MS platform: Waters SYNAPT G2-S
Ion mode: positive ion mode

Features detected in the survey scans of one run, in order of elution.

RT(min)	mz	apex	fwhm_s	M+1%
2.16	544.909	5.0e2	5	-
2.16	546.906	4.9e2	11	-
2.17	837.218	5.6e2	11	-
2.20	530.521	6.2e2	15	-
2.21	534.875	5.4e2	10	-
2.22	522.584	7.9e2	6	-
2.22	571.588	9.6e2	8	-
2.22	440.201	5.7e2	9	-
2.22	472.443	5.1e2	16	-
2.27	140.000	9.9e2	25	-
2.27	948.263	7.2e2	13	-
2.27	873.249	6.7e2	9	-
2.27	516.233	6.7e2	27	-
2.27	874.257	6.2e2	6	-
2.27	1133.288	6.1e2	8	-
2.27	422.465	5.2e2	16	-
2.32	395.188	8.1e2	9	-
2.32	474.457	6.8e2	9	-
2.32	539.152	5.3e2	20	-
2.33	124.022	6.4e2	22	-
2.33	269.299	5.5e2	4	-
2.33	408.354	4.9e2	5	-
2.34	1057.284	9.7e2	18	-
2.36	551.620	9.4e2	76	-
2.36	324.140	6.6e2	13	-
2.36	332.969	5.7e2	7	-
2.36	117.953	5.4e2	5	-
2.37	115.956	9.0e2	28	-
2.37	346.341	9.0e2	12	-
2.37	100.110	6.8e2	4	-
2.37	333.019	5.0e2	17	-
2.42	333.137	6.4e2	6	-
2.42	102.090	5.3e2	2	-
2.43	763.202	6.5e2	5	-
2.43	398.662	5.2e2	12	-
2.43	332.746	5.0e2	4	-
2.44	333.014	6.4e2	6	-
2.44	516.227	5.4e2	9	-
2.45	332.448	5.3e2	16	-
2.45	332.994	5.0e2	13	-
